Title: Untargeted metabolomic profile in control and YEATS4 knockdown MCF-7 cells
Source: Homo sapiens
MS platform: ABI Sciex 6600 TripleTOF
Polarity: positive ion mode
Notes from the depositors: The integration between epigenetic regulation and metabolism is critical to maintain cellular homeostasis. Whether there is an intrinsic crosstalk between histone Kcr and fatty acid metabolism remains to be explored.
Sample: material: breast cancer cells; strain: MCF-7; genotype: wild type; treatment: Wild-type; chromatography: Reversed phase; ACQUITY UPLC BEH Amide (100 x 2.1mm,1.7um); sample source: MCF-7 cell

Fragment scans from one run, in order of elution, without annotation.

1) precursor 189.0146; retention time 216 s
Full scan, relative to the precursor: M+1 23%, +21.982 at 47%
| peak_mz | Rel. Int. |
| :-: | :-: |
| 98.976 | 100 |
| 56.965 | 57 |
| 100.993 | 16 |
| 84.083 | 12 |
| 54.987 | 8 |
| 60.080 | 8 |
| 98.096 | 8 |
| 61.069 | 4 |
| 72.065 | 4 |
| 73.927 | 4 |
| 77.069 | 4 |
| 82.985 | 4 |
| 86.099 | 4 |
| 92.091 | 4 |
| 106.966 | 4 |
| 116.054 | 4 |
| 120.047 | 4 |
| 128.969 | 4 |
| 144.039 | 4 |
| 155.061 | 4 |
| 171.064 | 4 |
| 172.045 | 4 |
| 174.097 | 4 |
| 122.161 | 3 |
| 122.869 | 3 |
| 125.091 | 3 |
| 130.123 | 3 |
| 132.066 | 3 |
| 133.082 | 3 |
| 133.859 | 3 |
| 134.038 | 3 |
| 134.167 | 3 |
| 140.090 | 3 |
| 142.002 | 3 |
| 142.876 | 3 |
| 143.820 | 3 |

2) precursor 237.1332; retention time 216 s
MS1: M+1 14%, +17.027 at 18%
| peak_mz | Rel. Int. |
| :-: | :-: |
| 120.084 | 100 |
| 125.079 | 71 |
| 44.051 | 22 |
| 166.095 | 13 |
| 83.018 | 9 |
| 98.979 | 9 |
| 101.950 | 9 |
| 103.054 | 9 |
| 108.052 | 9 |
| 137.032 | 9 |
| 55.037 | 4 |
| 59.052 | 4 |
| 70.064 | 4 |
| 71.953 | 4 |
| 80.051 | 4 |
| 82.017 | 4 |
| 84.080 | 4 |
| 86.096 | 4 |
| 93.069 | 4 |
| 107.068 | 4 |
| 111.994 | 4 |
| 123.087 | 4 |
| 124.007 | 4 |
| 131.082 | 4 |
| 136.082 | 4 |
| 146.104 | 4 |
| 154.093 | 4 |
| 158.098 | 4 |
| 171.879 | 4 |
| 174.129 | 4 |
| 181.132 | 4 |
| 193.048 | 4 |
| 195.900 | 4 |
| 213.030 | 4 |
| 226.963 | 4 |
| 157.106 | 4 |

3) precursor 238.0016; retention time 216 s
| peak_mz | Rel. Int. |
| :-: | :-: |
| 147.964 | 100 |
| 59.050 | 80 |
| 121.089 | 60 |
| 138.025 | 60 |
| 57.071 | 40 |
| 111.952 | 40 |
| 120.086 | 40 |
| 125.069 | 40 |
| 126.061 | 40 |
| 135.075 | 40 |
| 44.050 | 20 |
| 45.036 | 20 |
| 60.035 | 20 |
| 80.054 | 20 |
| 82.980 | 20 |
| 84.012 | 20 |
| 87.048 | 20 |
| 96.994 | 20 |
| 98.014 | 20 |
| 101.062 | 20 |
| 105.019 | 20 |
| 106.018 | 20 |
| 106.963 | 20 |
| 108.049 | 20 |
| 119.054 | 20 |
| 120.957 | 20 |
| 125.850 | 20 |
| 136.064 | 20 |
| 171.886 | 20 |
| 184.942 | 20 |
| 221.144 | 20 |
| 172.955 | 17 |
| 174.097 | 17 |
| 175.087 | 17 |
| 175.902 | 17 |
| 180.031 | 17 |

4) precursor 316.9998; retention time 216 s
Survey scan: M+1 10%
| peak_mz | Rel. Int. |
| :-: | :-: |
| 198.967 | 100 |
| 98.979 | 90 |
| 226.967 | 82 |
| 147.088 | 75 |
| 184.946 | 67 |
| 119.088 | 41 |
| 112.925 | 31 |
| 156.953 | 31 |
| 116.992 | 21 |
| 154.933 | 21 |
| 210.971 | 21 |
| 216.978 | 21 |
| 238.954 | 21 |
| 244.964 | 21 |
| 83.091 | 10 |
| 94.975 | 10 |
| 108.911 | 10 |
| 130.934 | 10 |
| 134.897 | 10 |
| 140.921 | 10 |
| 179.835 | 10 |
| 185.954 | 10 |
| 202.955 | 10 |
| 212.939 | 10 |
| 265.226 | 10 |
| 310.988 | 10 |
| 200.942 | 9 |
| 201.775 | 9 |
| 203.227 | 9 |
| 205.145 | 9 |
| 208.190 | 9 |
| 208.843 | 9 |
| 209.235 | 9 |
| 213.069 | 9 |
| 224.960 | 9 |
| 225.063 | 9 |

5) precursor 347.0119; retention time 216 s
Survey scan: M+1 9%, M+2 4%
| peak_mz | Rel. Int. |
| :-: | :-: |
| 256.972 | 100 |
| 184.950 | 53 |
| 238.963 | 34 |
| 211.954 | 14 |
| 274.994 | 14 |
| 156.951 | 11 |
| 265.980 | 11 |
| 112.931 | 7 |
| 140.926 | 7 |
| 198.967 | 7 |
| 202.963 | 7 |
| 226.958 | 7 |
| 74.922 | 4 |
| 95.011 | 4 |
| 98.989 | 4 |
| 113.107 | 4 |
| 128.996 | 4 |
| 136.068 | 4 |
| 139.037 | 4 |
| 147.086 | 4 |
| 154.933 | 4 |
| 170.069 | 4 |
| 182.891 | 4 |
| 196.967 | 4 |
| 210.967 | 4 |
| 214.970 | 4 |
| 220.967 | 4 |
| 230.982 | 4 |
| 238.783 | 4 |
| 253.915 | 4 |
| 254.964 | 4 |
| 255.962 | 4 |
| 284.066 | 4 |
| 316.252 | 4 |
| 317.200 | 4 |
| 240.048 | 3 |

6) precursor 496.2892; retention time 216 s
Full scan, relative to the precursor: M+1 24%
| peak_mz | Rel. Int. |
| :-: | :-: |
| 311.271 | 100 |
| 256.974 | 5 |
| 83.091 | 4 |
| 88.043 | 4 |
| 104.112 | 4 |
| 111.087 | 4 |
| 184.079 | 4 |
| 184.953 | 4 |
| 59.018 | 2 |
| 69.075 | 2 |
| 71.093 | 2 |
| 80.088 | 2 |
| 81.074 | 2 |
| 85.103 | 2 |
| 97.107 | 2 |
| 106.051 | 2 |
| 121.103 | 2 |
| 135.129 | 2 |
| 139.107 | 2 |
| 191.211 | 2 |
| 219.228 | 2 |
| 237.241 | 2 |
| 238.972 | 2 |
| 310.282 | 2 |
| 318.074 | 2 |
| 324.260 | 2 |
| 333.904 | 2 |
| 347.221 | 2 |
| 361.792 | 2 |
| 366.012 | 2 |
| 388.862 | 2 |
| 428.501 | 2 |
| 435.019 | 2 |
| 435.975 | 2 |
| 454.124 | 2 |
| 381.202 | 2 |

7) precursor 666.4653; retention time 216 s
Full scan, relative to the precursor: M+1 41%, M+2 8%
| peak_mz | Rel. Int. |
| :-: | :-: |
| 666.464 | 100 |
| 184.079 | 78 |
| 311.266 | 35 |
| 52.032 | 4 |
| 104.111 | 4 |
| 185.089 | 4 |
| 212.866 | 4 |
| 219.207 | 4 |
| 264.152 | 4 |
| 321.686 | 4 |
| 324.126 | 4 |
| 341.092 | 4 |
| 389.309 | 4 |
| 390.774 | 4 |
| 464.185 | 4 |
| 474.987 | 4 |
| 496.338 | 4 |
| 516.930 | 4 |
| 532.945 | 4 |
| 545.956 | 4 |
| 546.977 | 4 |
| 575.393 | 4 |
| 655.048 | 4 |
| 410.457 | 4 |
| 424.064 | 4 |
| 424.284 | 4 |
| 428.163 | 4 |
| 491.126 | 4 |
| 491.792 | 4 |
| 495.186 | 4 |
| 495.843 | 4 |
| 496.159 | 4 |
| 497.346 | 4 |
| 497.475 | 4 |
| 501.045 | 4 |
| 501.580 | 4 |

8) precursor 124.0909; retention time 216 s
| peak_mz | Rel. Int. |
| :-: | :-: |
| 42.035 | 100 |
| 111.007 | 11 |
| 83.000 | 7 |
| 43.037 | 4 |
| 81.055 | 4 |
| 42.921 | 2 |
| 78.038 | 2 |
| 79.041 | 2 |
| 80.050 | 2 |
| 88.954 | 2 |
| 96.046 | 2 |
| 101.007 | 2 |
| 119.838 | 2 |
| 41.027 | 2 |
| 45.020 | 2 |
| 46.000 | 2 |
| 47.055 | 2 |
| 55.003 | 2 |
| 61.075 | 2 |
| 61.966 | 2 |
| 68.097 | 2 |
| 72.909 | 2 |
| 76.003 | 2 |
| 76.879 | 2 |
| 80.907 | 2 |
| 81.946 | 2 |
| 92.910 | 2 |
| 93.978 | 2 |
| 95.068 | 2 |
| 96.931 | 2 |
| 97.870 | 2 |
| 100.887 | 2 |
| 101.121 | 2 |
| 102.096 | 2 |
| 106.969 | 2 |
| 109.026 | 2 |

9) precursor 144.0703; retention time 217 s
| peak_mz | Rel. Int. |
| :-: | :-: |
| 56.051 | 100 |
| 57.034 | 74 |
| 43.019 | 56 |
| 98.064 | 24 |
| 70.064 | 22 |
| 102.056 | 12 |
| 102.968 | 7 |
| 58.065 | 5 |
| 74.063 | 5 |
| 84.044 | 5 |
| 42.036 | 4 |
| 58.981 | 4 |
| 67.056 | 4 |
| 68.050 | 4 |
| 75.946 | 4 |
| 84.994 | 4 |
| 55.059 | 2 |
| 55.891 | 2 |
| 60.044 | 2 |
| 65.027 | 2 |
| 69.036 | 2 |
| 72.015 | 2 |
| 73.938 | 2 |
| 91.021 | 2 |
| 99.059 | 2 |
| 100.060 | 2 |
| 144.068 | 2 |
| 110.045 | 2 |
| 111.013 | 2 |
| 113.001 | 2 |
| 115.847 | 2 |
| 116.024 | 2 |
| 118.048 | 2 |
| 118.975 | 2 |
| 120.977 | 2 |
| 121.935 | 2 |

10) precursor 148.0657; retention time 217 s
| peak_mz | Rel. Int. |
| :-: | :-: |
| 58.997 | 100 |
| 44.049 | 80 |
| 60.991 | 80 |
| 119.064 | 60 |
| 41.035 | 40 |
| 70.032 | 40 |
| 85.015 | 40 |
| 88.043 | 40 |
| 102.035 | 40 |
| 120.050 | 40 |
| 43.017 | 20 |
| 54.039 | 20 |
| 56.048 | 20 |
| 56.910 | 20 |
| 57.987 | 20 |
| 73.004 | 20 |
| 84.053 | 20 |
| 86.992 | 20 |
| 88.989 | 20 |
| 92.056 | 20 |
| 93.061 | 20 |
| 98.066 | 20 |
| 123.835 | 20 |
| 136.139 | 20 |
| 137.125 | 20 |
| 148.064 | 20 |
| 42.037 | 17 |
| 44.981 | 17 |
| 45.918 | 17 |
| 46.969 | 17 |
| 108.913 | 17 |
| 109.861 | 17 |
| 110.875 | 17 |
| 112.016 | 17 |
| 113.036 | 17 |
| 126.047 | 17 |

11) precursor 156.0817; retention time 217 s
| peak_mz | Rel. Int. |
| :-: | :-: |
| 110.073 | 100 |
| 83.063 | 43 |
| 93.050 | 15 |
| 56.051 | 11 |
| 81.045 | 11 |
| 82.058 | 11 |
| 85.078 | 11 |
| 72.940 | 7 |
| 97.081 | 7 |
| 54.034 | 4 |
| 56.965 | 4 |
| 67.044 | 4 |
| 68.048 | 4 |
| 70.067 | 4 |
| 70.946 | 4 |
| 72.081 | 4 |
| 92.055 | 4 |
| 95.067 | 4 |
| 111.013 | 4 |
| 126.061 | 4 |
| 129.063 | 4 |
| 138.061 | 4 |
| 41.040 | 3 |
| 43.032 | 3 |
| 112.838 | 3 |
| 114.073 | 3 |
| 114.882 | 3 |
| 114.991 | 3 |
| 117.021 | 3 |
| 119.081 | 3 |
| 119.986 | 3 |
| 121.041 | 3 |
| 126.872 | 3 |
| 127.163 | 3 |
| 131.044 | 3 |
| 132.132 | 3 |

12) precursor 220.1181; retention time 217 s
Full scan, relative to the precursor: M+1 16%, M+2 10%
| peak_mz | Rel. Int. |
| :-: | :-: |
| 86.096 | 100 |
| 157.082 | 89 |
| 130.069 | 49 |
| 185.074 | 49 |
| 145.085 | 29 |
| 203.085 | 29 |
| 69.071 | 20 |
| 77.041 | 20 |
| 146.089 | 20 |
| 158.085 | 20 |
| 159.092 | 20 |
| 174.110 | 20 |
| 43.040 | 10 |
| 84.053 | 10 |
| 106.054 | 10 |
| 110.048 | 10 |
| 112.098 | 10 |
| 114.030 | 10 |
| 128.060 | 10 |
| 132.072 | 10 |
| 136.126 | 10 |
| 140.055 | 10 |
| 147.056 | 10 |
| 148.066 | 10 |
| 155.991 | 10 |
| 167.066 | 10 |
| 173.073 | 10 |
| 176.057 | 10 |
| 177.137 | 10 |
| 178.150 | 10 |
| 155.812 | 8 |
| 156.886 | 8 |
| 159.824 | 8 |
| 160.096 | 8 |
| 161.105 | 8 |
| 162.183 | 8 |

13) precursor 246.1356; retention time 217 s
| peak_mz | Rel. Int. |
| :-: | :-: |
| 85.031 | 100 |
| 146.065 | 22 |
| 59.062 | 9 |
| 188.076 | 8 |
| 170.067 | 7 |
| 144.083 | 5 |
| 130.070 | 5 |
| 118.072 | 5 |
| 60.082 | 5 |
| 159.096 | 3 |
| 117.072 | 2 |
| 57.072 | 2 |
| 142.071 | 1 |
| 100.041 | 1 |
| 132.088 | 1 |
| 183.095 | 1 |

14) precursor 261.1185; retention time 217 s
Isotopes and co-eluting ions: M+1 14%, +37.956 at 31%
| peak_mz | Rel. Int. |
| :-: | :-: |
| 102.057 | 100 |
| 85.030 | 89 |
| 88.045 | 58 |
| 44.051 | 32 |
| 98.976 | 20 |
| 146.062 | 20 |
| 70.030 | 15 |
| 86.062 | 15 |
| 188.070 | 15 |
| 59.061 | 10 |
| 60.050 | 10 |
| 84.048 | 10 |
| 135.083 | 10 |
| 148.063 | 10 |
| 153.096 | 10 |
| 158.029 | 10 |
| 159.094 | 10 |
| 170.063 | 10 |
| 46.945 | 5 |
| 57.031 | 5 |
| 58.011 | 5 |
| 72.083 | 5 |
| 73.982 | 5 |
| 76.956 | 5 |
| 97.052 | 5 |
| 99.981 | 5 |
| 118.071 | 5 |
| 128.986 | 5 |
| 130.072 | 5 |
| 131.021 | 5 |
| 134.027 | 5 |
| 137.820 | 5 |
| 141.046 | 5 |
| 142.066 | 5 |
| 144.081 | 5 |
| 151.067 | 5 |

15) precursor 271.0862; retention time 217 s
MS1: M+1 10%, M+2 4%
| peak_mz | Rel. Int. |
| :-: | :-: |
| 152.074 | 100 |
| 128.991 | 45 |
| 134.064 | 30 |
| 176.104 | 26 |
| 100.994 | 24 |
| 219.088 | 17 |
| 150.058 | 16 |
| 175.091 | 15 |
| 56.968 | 12 |
| 149.075 | 10 |
| 122.062 | 7 |
| 227.094 | 5 |
| 220.092 | 5 |
| 124.079 | 4 |
| 166.077 | 4 |
| 163.091 | 4 |
| 136.077 | 3 |
| 237.096 | 3 |
| 98.977 | 3 |
| 116.072 | 2 |
| 123.065 | 2 |
| 140.081 | 2 |
| 148.080 | 2 |
| 168.075 | 2 |
| 174.082 | 2 |
| 209.081 | 2 |
| 225.091 | 2 |
| 238.101 | 2 |
| 110.063 | 1 |
| 110.982 | 1 |
| 121.079 | 1 |
| 138.056 | 1 |
| 138.961 | 1 |
| 153.084 | 1 |
| 154.089 | 1 |
| 159.069 | 1 |

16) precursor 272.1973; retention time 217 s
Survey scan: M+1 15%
| peak_mz | Rel. Int. |
| :-: | :-: |
| 85.030 | 100 |
| 153.077 | 10 |
| 100.993 | 8 |
| 128.988 | 7 |
| 83.088 | 7 |
| 152.074 | 7 |
| 60.084 | 7 |
| 213.124 | 6 |
| 135.069 | 3 |
| 176.098 | 3 |
| 56.967 | 2 |
| 75.027 | 2 |
| 111.087 | 2 |
| 129.096 | 2 |
| 144.107 | 2 |
| 150.060 | 2 |
| 151.060 | 2 |
| 177.103 | 2 |
| 220.090 | 2 |
| 124.076 | 2 |
| 134.064 | 2 |
| 140.073 | 2 |
| 149.077 | 1 |
| 164.094 | 1 |
| 167.084 | 1 |
| 175.087 | 1 |
| 219.088 | 1 |
| 226.051 | 1 |

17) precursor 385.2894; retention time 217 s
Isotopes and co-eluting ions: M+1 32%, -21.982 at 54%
| peak_mz | Rel. Int. |
| :-: | :-: |
| 85.033 | 100 |
| 81.072 | 60 |
| 57.074 | 20 |
| 57.974 | 20 |
| 69.073 | 20 |
| 91.060 | 20 |
| 93.071 | 20 |
| 103.038 | 20 |
| 105.074 | 20 |
| 107.087 | 20 |
| 119.088 | 20 |
| 128.989 | 20 |
| 131.085 | 20 |
| 135.064 | 20 |
| 150.055 | 20 |
| 152.079 | 20 |
| 157.108 | 20 |
| 164.076 | 20 |
| 177.079 | 20 |
| 187.855 | 20 |
| 189.958 | 20 |
| 194.918 | 20 |
| 195.130 | 20 |
| 213.124 | 20 |
| 220.090 | 20 |
| 241.003 | 20 |
| 246.109 | 20 |
| 264.108 | 20 |
| 267.019 | 20 |
| 272.207 | 20 |
| 276.906 | 20 |
| 279.186 | 20 |
| 283.997 | 20 |
| 293.891 | 20 |
| 295.216 | 20 |
| 305.162 | 20 |

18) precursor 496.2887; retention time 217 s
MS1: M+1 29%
| peak_mz | Rel. Int. |
| :-: | :-: |
| 311.273 | 100 |
| 324.262 | 7 |
| 97.102 | 5 |
| 69.073 | 3 |
| 81.072 | 3 |
| 93.074 | 3 |
| 95.086 | 3 |
| 121.106 | 3 |
| 123.123 | 3 |
| 186.025 | 3 |
| 219.215 | 3 |
| 237.230 | 3 |
| 67.063 | 1 |
| 83.086 | 1 |
| 86.088 | 1 |
| 104.116 | 1 |
| 107.084 | 1 |
| 125.929 | 1 |
| 135.124 | 1 |
| 137.133 | 1 |
| 156.127 | 1 |
| 165.187 | 1 |
| 245.098 | 1 |
| 261.791 | 1 |
| 264.003 | 1 |
| 283.138 | 1 |
| 310.302 | 1 |
| 331.735 | 1 |
| 332.957 | 1 |
| 334.163 | 1 |
| 335.287 | 1 |
| 339.262 | 1 |
| 361.859 | 1 |
| 378.777 | 1 |
| 391.224 | 1 |
| 403.243 | 1 |

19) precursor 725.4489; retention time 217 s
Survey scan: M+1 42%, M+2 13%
| peak_mz | Rel. Int. |
| :-: | :-: |
| 725.444 | 100 |
| 311.268 | 74 |
| 184.085 | 34 |
| 647.463 | 23 |
| 681.437 | 18 |
| 86.097 | 6 |
| 116.983 | 6 |
| 137.136 | 6 |
| 148.897 | 6 |
| 178.899 | 6 |
| 246.127 | 6 |
| 253.969 | 6 |
| 286.220 | 6 |
| 298.001 | 6 |
| 304.708 | 6 |
| 310.998 | 6 |
| 324.267 | 6 |
| 330.814 | 6 |
| 332.053 | 6 |
| 398.872 | 6 |
| 465.003 | 6 |
| 505.323 | 6 |
| 516.428 | 6 |
| 522.048 | 6 |
| 546.658 | 6 |
| 554.464 | 6 |
| 574.241 | 6 |
| 589.786 | 6 |
| 604.581 | 6 |
| 617.909 | 6 |
| 638.412 | 6 |
| 640.053 | 6 |
| 641.928 | 6 |
| 647.878 | 6 |
| 665.945 | 6 |
| 701.287 | 6 |

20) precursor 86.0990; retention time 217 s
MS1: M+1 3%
| peak_mz | Rel. Int. |
| :-: | :-: |
| 56.051 | 100 |
| 71.076 | 26 |
| 70.067 | 16 |
| 41.041 | 10 |
| 43.042 | 10 |
| 86.099 | 10 |
| 42.038 | 5 |
| 58.071 | 5 |
| 69.041 | 5 |
| 44.019 | 4 |
| 48.920 | 4 |
| 50.954 | 4 |
| 54.942 | 4 |
| 56.913 | 4 |
| 57.958 | 4 |
| 67.098 | 4 |
| 74.972 | 4 |
| 77.968 | 4 |
| 78.113 | 4 |

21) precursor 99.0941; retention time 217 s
| peak_mz | Rel. Int. |
| :-: | :-: |
| 54.985 | 100 |
| 56.966 | 65 |
| 71.952 | 38 |
| 82.067 | 16 |
| 42.035 | 12 |
| 54.033 | 12 |
| 62.963 | 8 |
| 41.028 | 4 |
| 43.017 | 4 |
| 56.051 | 4 |
| 58.051 | 4 |
| 60.050 | 4 |
| 80.978 | 4 |
| 44.001 | 3 |
| 48.075 | 3 |
| 51.022 | 3 |
| 59.050 | 3 |
| 65.997 | 3 |
| 66.887 | 3 |
| 67.044 | 3 |
| 68.038 | 3 |
| 69.963 | 3 |
| 71.076 | 3 |
| 72.085 | 3 |
| 73.085 | 3 |
| 74.024 | 3 |
| 75.038 | 3 |
| 75.964 | 3 |
| 77.005 | 3 |
| 79.924 | 3 |
| 82.896 | 3 |
| 83.982 | 3 |
| 84.106 | 3 |
| 84.974 | 3 |
| 86.101 | 3 |
| 86.905 | 3 |

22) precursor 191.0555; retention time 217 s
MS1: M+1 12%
| peak_mz | Rel. Int. |
| :-: | :-: |
| 88.024 | 100 |
| 58.995 | 14 |
| 76.022 | 11 |
| 118.069 | 9 |
| 42.037 | 6 |
| 82.063 | 6 |
| 148.121 | 6 |
| 173.079 | 6 |
| 44.048 | 3 |
| 54.989 | 3 |
| 60.045 | 3 |
| 61.010 | 3 |
| 71.960 | 3 |
| 78.086 | 3 |
| 115.128 | 3 |
| 116.024 | 3 |
| 134.060 | 3 |
| 136.052 | 3 |
| 145.099 | 3 |
| 146.069 | 3 |
| 150.129 | 3 |
| 164.125 | 3 |
| 184.866 | 3 |
| 133.884 | 2 |
| 135.905 | 2 |
| 137.075 | 2 |
| 138.015 | 2 |
| 139.850 | 2 |
| 143.091 | 2 |
| 149.032 | 2 |
| 151.093 | 2 |
| 152.143 | 2 |
| 154.004 | 2 |
| 155.953 | 2 |
| 162.156 | 2 |
| 168.823 | 2 |

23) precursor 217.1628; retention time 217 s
| peak_mz | Rel. Int. |
| :-: | :-: |
| 98.977 | 100 |
| 88.022 | 38 |
| 130.058 | 38 |
| 155.071 | 38 |
| 70.063 | 25 |
| 82.029 | 25 |
| 83.046 | 25 |
| 84.049 | 25 |
| 85.033 | 25 |
| 86.100 | 25 |
| 98.065 | 25 |
| 43.053 | 12 |
| 55.056 | 12 |
| 69.070 | 12 |
| 95.063 | 12 |
| 113.046 | 12 |
| 126.131 | 12 |
| 158.086 | 12 |
| 180.116 | 12 |
| 200.130 | 12 |
| 45.036 | 11 |
| 46.953 | 11 |
| 49.944 | 11 |
| 145.180 | 11 |
| 145.863 | 11 |
| 146.071 | 11 |
| 148.124 | 11 |
| 148.839 | 11 |
| 149.893 | 11 |
| 150.955 | 11 |
| 152.966 | 11 |
| 154.123 | 11 |
| 154.802 | 11 |
| 166.812 | 11 |
| 166.968 | 11 |
| 168.052 | 11 |

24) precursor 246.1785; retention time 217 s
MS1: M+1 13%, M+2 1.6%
| peak_mz | Rel. Int. |
| :-: | :-: |
| 85.030 | 100 |
| 60.082 | 4 |
| 146.064 | 2 |
| 144.107 | 2 |
| 57.071 | 1 |
| 188.078 | 1 |

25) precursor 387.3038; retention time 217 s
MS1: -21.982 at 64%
| peak_mz | Rel. Int. |
| :-: | :-: |
| 120.084 | 100 |
| 86.096 | 67 |
| 256.968 | 67 |
| 47.994 | 33 |
| 60.019 | 33 |
| 70.070 | 33 |
| 91.061 | 33 |
| 93.067 | 33 |
| 96.064 | 33 |
| 136.069 | 33 |
| 167.084 | 33 |
| 174.170 | 33 |
| 195.181 | 33 |
| 219.136 | 33 |
| 232.081 | 33 |
| 250.952 | 33 |
| 256.045 | 33 |
| 258.107 | 33 |
| 263.112 | 33 |
| 272.223 | 33 |
| 278.961 | 33 |
| 297.051 | 33 |
| 297.764 | 33 |
| 305.231 | 33 |
| 327.085 | 33 |
| 347.007 | 33 |
| 250.256 | 29 |
| 251.734 | 29 |
| 255.939 | 29 |
| 259.764 | 29 |
| 263.759 | 29 |
| 264.221 | 29 |
| 275.719 | 29 |
| 275.990 | 29 |
| 279.170 | 29 |
| 280.282 | 29 |

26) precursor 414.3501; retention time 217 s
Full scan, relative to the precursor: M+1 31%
| peak_mz | Rel. Int. |
| :-: | :-: |
| 129.103 | 100 |
| 147.114 | 100 |
| 414.351 | 100 |
| 84.083 | 75 |
| 130.095 | 50 |
| 204.140 | 50 |
| 51.071 | 25 |
| 101.108 | 25 |
| 107.046 | 25 |
| 120.123 | 25 |
| 211.220 | 25 |
| 226.108 | 25 |
| 252.839 | 25 |
| 263.983 | 25 |
| 267.194 | 25 |
| 268.236 | 25 |
| 284.782 | 25 |
| 292.306 | 25 |
| 294.304 | 25 |
| 313.014 | 25 |
| 323.016 | 25 |
| 323.999 | 25 |
| 331.011 | 25 |
| 331.984 | 25 |
| 337.171 | 25 |
| 341.986 | 25 |
| 357.334 | 25 |
| 396.348 | 25 |
| 404.291 | 25 |
| 294.762 | 21 |
| 295.102 | 21 |
| 296.127 | 21 |
| 296.964 | 21 |
| 297.180 | 21 |
| 298.691 | 21 |
| 299.374 | 21 |

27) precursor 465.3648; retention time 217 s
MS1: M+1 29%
| peak_mz | Rel. Int. |
| :-: | :-: |
| 184.077 | 100 |
| 347.015 | 14 |
| 86.097 | 9 |
| 264.280 | 9 |
| 331.126 | 9 |
| 45.913 | 5 |
| 78.037 | 5 |
| 88.009 | 5 |
| 190.181 | 5 |
| 204.136 | 5 |
| 211.210 | 5 |
| 216.883 | 5 |
| 233.061 | 5 |
| 294.685 | 5 |
| 316.210 | 5 |
| 343.034 | 5 |
| 344.023 | 5 |
| 380.415 | 5 |
| 391.380 | 5 |
| 414.339 | 5 |
| 305.300 | 4 |
| 306.667 | 4 |
| 307.196 | 4 |
| 308.732 | 4 |
| 312.972 | 4 |
| 315.895 | 4 |
| 316.802 | 4 |
| 317.115 | 4 |
| 347.764 | 4 |
| 349.175 | 4 |
| 349.779 | 4 |
| 351.105 | 4 |
| 351.358 | 4 |
| 352.099 | 4 |
| 354.151 | 4 |
| 354.302 | 4 |

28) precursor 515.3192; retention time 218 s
| peak_mz | Rel. Int. |
| :-: | :-: |
| 237.146 | 100 |
| 184.081 | 75 |
| 209.156 | 75 |
| 115.024 | 50 |
| 143.024 | 50 |
| 366.206 | 50 |
| 515.318 | 50 |
| 72.893 | 25 |
| 103.071 | 25 |
| 110.077 | 25 |
| 198.111 | 25 |
| 223.065 | 25 |
| 259.323 | 25 |
| 274.014 | 25 |
| 279.170 | 25 |
| 384.215 | 25 |
| 389.057 | 25 |
| 400.488 | 25 |
| 430.937 | 25 |
| 465.392 | 25 |
| 470.252 | 25 |
| 479.846 | 25 |
| 482.586 | 25 |
| 497.109 | 25 |
| 497.271 | 25 |
| 339.935 | 21 |
| 342.131 | 21 |
| 342.878 | 21 |
| 343.357 | 21 |
| 344.026 | 21 |
| 346.711 | 21 |
| 392.699 | 21 |
| 394.171 | 21 |
| 394.983 | 21 |
| 397.011 | 21 |
| 397.927 | 21 |

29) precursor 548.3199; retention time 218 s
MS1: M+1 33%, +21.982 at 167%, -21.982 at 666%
| peak_mz | Rel. Int. |
| :-: | :-: |
| 363.307 | 100 |
| 314.894 | 50 |
| 429.191 | 50 |
| 461.302 | 50 |
| 59.022 | 25 |
| 88.041 | 25 |
| 106.061 | 25 |
| 136.069 | 25 |
| 173.127 | 25 |
| 219.178 | 25 |
| 237.144 | 25 |
| 237.967 | 25 |
| 277.114 | 25 |
| 289.260 | 25 |
| 306.148 | 25 |
| 336.080 | 25 |
| 364.707 | 25 |
| 370.909 | 25 |
| 374.865 | 25 |
| 382.905 | 25 |
| 443.200 | 25 |
| 444.971 | 25 |
| 457.999 | 25 |
| 459.035 | 25 |
| 488.948 | 25 |
| 518.286 | 25 |
| 403.035 | 21 |
| 404.076 | 21 |
| 404.486 | 21 |
| 406.884 | 21 |
| 409.251 | 21 |
| 409.740 | 21 |
| 410.671 | 21 |
| 411.315 | 21 |
| 411.720 | 21 |
| 413.201 | 21 |

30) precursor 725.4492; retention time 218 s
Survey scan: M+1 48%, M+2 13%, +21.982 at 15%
| peak_mz | Rel. Int. |
| :-: | :-: |
| 725.460 | 100 |
| 647.463 | 50 |
| 184.079 | 41 |
| 681.463 | 25 |
| 479.710 | 17 |
| 89.891 | 8 |
| 155.015 | 8 |
| 199.846 | 8 |
| 363.286 | 8 |
| 433.686 | 8 |
| 461.253 | 8 |
| 531.473 | 8 |
| 548.316 | 8 |
| 564.286 | 8 |
| 589.012 | 8 |
| 602.976 | 8 |
| 638.412 | 8 |
| 664.981 | 8 |
| 665.184 | 8 |
| 665.927 | 8 |
| 704.522 | 8 |
| 517.093 | 7 |
| 518.663 | 7 |
| 520.220 | 7 |
| 521.500 | 7 |
| 521.606 | 7 |
| 521.923 | 7 |
| 522.129 | 7 |
| 522.749 | 7 |
| 523.932 | 7 |
| 525.690 | 7 |
| 525.980 | 7 |
| 526.273 | 7 |
| 526.696 | 7 |
| 527.121 | 7 |
| 534.728 | 7 |
